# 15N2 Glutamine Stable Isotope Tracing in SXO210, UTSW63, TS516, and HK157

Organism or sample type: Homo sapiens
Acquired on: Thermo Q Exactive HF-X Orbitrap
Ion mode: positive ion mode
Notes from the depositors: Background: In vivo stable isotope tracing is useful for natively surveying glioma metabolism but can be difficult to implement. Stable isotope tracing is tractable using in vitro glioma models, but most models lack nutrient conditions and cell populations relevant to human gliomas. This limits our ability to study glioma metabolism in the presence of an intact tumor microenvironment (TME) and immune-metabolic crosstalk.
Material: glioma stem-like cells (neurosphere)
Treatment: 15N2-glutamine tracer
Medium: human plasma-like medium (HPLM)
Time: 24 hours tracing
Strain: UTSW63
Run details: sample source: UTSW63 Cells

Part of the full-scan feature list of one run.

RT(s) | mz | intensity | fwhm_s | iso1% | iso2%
536 | 268.132 | 3.1e4 | 20 | - | -
536 | 771.997 | 3.0e4 | 6 | - | -
536 | 962.088 | 3.0e4 | 6 | - | -
538 | 405.008 | 3.1e5 | 10 | 13 | -
538 | 442.963 | 2.3e5 | 12 | 18 | -
538 | 136.061 | 2.0e5 | 9 | - | -
538 | 126.055 | 1.9e5 | 10 | - | -
538 | 380.987 | 1.1e5 | 9 | - | -
538 | 705.980 | 9.1e4 | 8 | - | -
538 | 106.066 | 8.4e4 | 6 | - | -
538 | 114.055 | 7.5e4 | 14 | - | -
538 | 448.115 | 7.1e4 | 29 | - | -
538 | 314.977 | 7.1e4 | 3 | - | -
538 | 108.044 | 6.7e4 | 8 | - | -
538 | 398.974 | 6.7e4 | 10 | - | -
538 | 734.043 | 5.7e4 | 7 | - | -
538 | 809.009 | 5.7e4 | 7 | - | -
538 | 759.011 | 5.4e4 | 5 | - | -
538 | 867.985 | 5.0e4 | 8 | - | -
538 | 400.970 | 5.0e4 | 8 | - | -
538 | 206.066 | 3.7e4 | 27 | - | -
538 | 78.769 | 3.6e4 | 8 | - | -
538 | 139.050 | 3.6e4 | 8 | - | -
538 | 546.025 | 3.4e4 | 10 | - | -
538 | 146.980 | 3.0e4 | 9 | - | -
538 | 158.081 | 2.4e4 | 14 | - | -
539 | 674.032 | 2.3e5 | 10 | 26 | -
539 | 210.079 | 1.9e5 | 19 | - | -
539 | 378.989 | 1.4e5 | 9 | - | -
539 | 97.028 | 1.2e5 | 13 | - | -
539 | 205.081 | 1.1e5 | 15 | - | -
539 | 159.076 | 7.0e4 | 14 | - | -
539 | 711.988 | 5.9e4 | 7 | - | -
539 | 237.115 | 5.4e4 | 31 | - | -
539 | 696.014 | 4.9e4 | 6 | - | -
539 | 127.039 | 4.8e4 | 8 | - | -
539 | 84.064 | 4.5e4 | 16 | - | -
539 | 230.942 | 4.5e4 | 9 | - | -
539 | 957.093 | 4.4e4 | 6 | - | -
539 | 979.074 | 4.3e4 | 8 | - | -
539 | 418.943 | 3.8e4 | 6 | - | -
539 | 169.133 | 3.8e4 | 23 | - | -
539 | 92.057 | 3.1e4 | 5 | - | -
539 | 270.147 | 2.8e4 | 11 | - | -
539 | 89.034 | 2.7e4 | 9 | - | -
539 | 118.063 | 2.7e4 | 13 | - | -
539 | 73.076 | 2.2e4 | 12 | - | -
540 | 165.050 | 2.4e5 | 331 | - | -
540 | 171.112 | 2.1e5 | 377 | - | -
540 | 130.159 | 8.7e4 | 42 | - | -
540 | 214.968 | 7.5e4 | 7 | - | -
540 | 124.039 | 5.5e4 | 51 | - | -
540 | 260.906 | 5.3e4 | 82 | - | -
540 | 691.009 | 4.6e4 | 8 | - | -
540 | 306.024 | 4.6e4 | 6 | - | -
540 | 137.045 | 4.5e4 | 5 | - | -
540 | 852.012 | 4.5e4 | 7 | - | -
540 | 650.393 | 2.4e4 | 9 | - | -
541 | 387.969 | 2.0e5 | 11 | 12 | -
541 | 393.978 | 1.9e5 | 12 | - | -
541 | 349.016 | 1.7e5 | 12 | - | -
541 | 409.951 | 1.4e5 | 11 | - | -
541 | 83.061 | 7.4e4 | 13 | - | -
541 | 351.011 | 5.8e4 | 11 | - | -
541 | 370.998 | 5.1e4 | 12 | - | -
541 | 195.122 | 3.3e4 | 13 | - | -
541 | 367.990 | 2.2e4 | 22 | - | -
541 | 92.070 | 2.0e4 | 18 | - | -
542 | 88.050 | 1.3e5 | 231 | - | -
542 | 122.106 | 7.0e4 | 46 | - | -
542 | 431.933 | 6.0e4 | 9 | - | -
542 | 415.959 | 5.4e4 | 9 | - | -
543 | 223.945 | 3.1e4 | 11 | - | -
543 | 166.086 | 2.9e4 | 27 | - | -
545 | 425.926 | 2.9e4 | 11 | - | -
545 | 160.096 | 2.7e4 | 12 | - | -
545 | 121.101 | 2.6e4 | 32 | - | -
545 | 139.987 | 2.6e4 | 38 | - | -
545 | 107.085 | 2.5e4 | 8 | - | -
546 | 161.977 | 4.0e4 | 19 | - | -
546 | 339.882 | 2.3e4 | 7 | - | -
547 | 442.856 | 2.9e4 | 15 | - | -
547 | 207.972 | 2.6e4 | 19 | - | -
547 | 118.064 | 2.0e4 | 14 | - | -
548 | 396.914 | 2.4e4 | 35 | - | -
548 | 179.987 | 2.4e4 | 9 | - | -
549 | 304.898 | 1.1e5 | 80 | 24 | -
549 | 428.035 | 8.3e4 | 14 | - | -
549 | 98.984 | 8.2e4 | 12 | - | -
549 | 320.973 | 5.2e4 | 8 | - | -
549 | 131.117 | 2.2e4 | 20 | - | -
549 | 274.272 | 2.1e4 | 9 | - | -
549 | 261.036 | 2.0e4 | 9 | - | -
551 | 136.061 | 1.4e5 | 16 | - | -
551 | 283.017 | 9.1e4 | 9 | - | -
551 | 304.999 | 6.6e4 | 11 | - | -
551 | 518.899 | 4.8e4 | 30 | - | -
551 | 342.956 | 3.4e4 | 7 | - | -
552 | 320.872 | 8.5e4 | 83 | 22 | -
552 | 244.932 | 5.1e4 | 86 | - | -
552 | 184.919 | 5.1e4 | 50 | - | -
552 | 298.992 | 3.5e4 | 9 | - | -
552 | 120.966 | 3.2e4 | 55 | - | -
552 | 232.140 | 2.4e4 | 15 | - | -
552 | 156.113 | 2.0e4 | 9 | - | -
553 | 398.849 | 7.5e4 | 54 | - | -
553 | 484.274 | 2.9e4 | 15 | - | -
553 | 354.029 | 2.6e4 | 16 | - | -
553 | 450.017 | 2.4e4 | 21 | - | -
554 | 408.944 | 2.5e4 | 11 | - | -
554 | 341.017 | 2.5e4 | 13 | - | -
554 | 246.890 | 2.4e4 | 7 | - | -
554 | 149.059 | 2.2e4 | 13 | - | -
554 | 397.853 | 2.2e4 | 11 | - | -
555 | 352.116 | 4.1e4 | 11 | - | -
555 | 370.988 | 3.0e4 | 11 | - | -
555 | 459.113 | 2.9e4 | 11 | - | -
555 | 416.860 | 2.5e4 | 27 | - | -
555 | 374.098 | 2.1e4 | 11 | - | -
555 | 628.379 | 2.0e4 | 7 | - | -
556 | 305.016 | 1.2e5 | 12 | 12 | -
556 | 437.131 | 4.9e4 | 14 | - | -
556 | 89.034 | 2.9e4 | 7 | - | -
556 | 342.972 | 2.5e4 | 12 | - | -
556 | 352.054 | 2.5e4 | 20 | - | -
558 | 349.006 | 1.6e5 | 13 | - | -
558 | 326.998 | 5.8e4 | 13 | - | -
559 | 242.641 | 1.4e5 | 13 | 23 | -
559 | 138.029 | 1.1e5 | 8 | - | -
559 | 386.962 | 2.8e4 | 13 | - | -
559 | 276.879 | 2.0e4 | 7 | - | -
560 | 263.086 | 1.9e5 | 28 | - | -
560 | 193.996 | 3.2e4 | 13 | - | -
560 | 296.101 | 2.2e4 | 23 | - | -
561 | 149.023 | 3.0e5 | 114 | - | -
561 | 285.068 | 2.0e5 | 26 | 10 | -
561 | 178.022 | 3.7e4 | 13 | - | -
561 | 178.986 | 2.4e4 | 69 | - | -
562 | 427.093 | 1.5e5 | 9 | - | -
562 | 142.948 | 6.6e4 | 43 | - | -
562 | 449.075 | 6.5e4 | 8 | - | -
562 | 144.982 | 5.5e4 | 54 | - | -
562 | 190.992 | 4.1e4 | 8 | - | -
562 | 206.966 | 3.5e4 | 6 | - | -
562 | 124.085 | 3.0e4 | 35 | - | -
562 | 187.024 | 2.9e4 | 13 | - | -
562 | 273.036 | 2.7e4 | 12 | - | -
562 | 513.942 | 2.1e4 | 27 | - | -
563 | 290.999 | 1.2e5 | 13 | - | -
563 | 156.040 | 7.0e4 | 12 | - | -
563 | 307.050 | 3.1e4 | 14 | - | -
563 | 471.057 | 2.7e4 | 11 | - | -
563 | 273.973 | 2.3e4 | 23 | - | -
563 | 465.048 | 2.1e4 | 12 | - | -
565 | 275.025 | 1.6e5 | 13 | - | -
565 | 204.051 | 5.5e4 | 13 | - | -
565 | 306.973 | 4.6e4 | 14 | - | -
565 | 391.959 | 2.0e4 | 14 | - | -
566 | 136.061 | 1.4e5 | 7 | - | -
566 | 236.017 | 7.5e4 | 13 | - | -
566 | 180.903 | 5.0e4 | 53 | - | -
566 | 118.065 | 3.1e4 | 14 | - | -
566 | 177.040 | 2.1e4 | 7 | - | -
566 | 584.354 | 2.1e4 | 9 | - | -
567 | 251.991 | 6.3e4 | 15 | - | -
567 | 196.877 | 3.7e4 | 20 | - | -
567 | 312.981 | 3.3e4 | 11 | - | -
567 | 297.007 | 3.3e4 | 11 | - | -
568 | 220.924 | 3.2e4 | 29 | - | -
568 | 107.966 | 2.8e4 | 36 | - | -
568 | 264.090 | 2.1e4 | 29 | - | -
569 | 122.106 | 6.2e4 | 29 | - | -
569 | 158.921 | 5.7e4 | 52 | - | -
569 | 178.992 | 5.1e4 | 8 | - | -
569 | 517.902 | 2.4e4 | 32 | - | -
569 | 276.029 | 2.2e4 | 9 | - | -
570 | 151.096 | 2.8e4 | 32 | - | -
570 | 143.106 | 2.1e4 | 55 | - | -
572 | 194.966 | 4.2e4 | 9 | - | -
572 | 216.948 | 3.1e4 | 7 | - | -
572 | 396.841 | 2.7e4 | 63 | - | -
572 | 257.999 | 2.5e4 | 25 | - | -
572 | 187.037 | 2.2e4 | 8 | - | -
572 | 200.102 | 2.0e4 | 8 | - | -
573 | 611.023 | 1.4e5 | 11 | 22 | -
573 | 626.997 | 1.0e5 | 9 | 15 | -
573 | 648.979 | 8.5e4 | 9 | - | -
573 | 442.963 | 7.6e4 | 11 | - | -
573 | 633.005 | 6.8e4 | 7 | - | -
573 | 605.015 | 6.0e4 | 11 | - | -
573 | 628.378 | 2.0e4 | 9 | - | -
573 | 240.094 | 2.0e4 | 35 | - | -
573 | 234.917 | 2.0e4 | 31 | - | -
574 | 426.989 | 2.4e5 | 9 | 9 | -
574 | 97.028 | 1.8e5 | 9 | - | -
574 | 589.041 | 1.3e5 | 9 | 23 | -
574 | 584.086 | 6.2e4 | 7 | - | -
574 | 422.034 | 6.2e4 | 9 | - | -
574 | 664.952 | 2.8e4 | 8 | - | -
574 | 130.061 | 2.3e4 | 34 | - | -
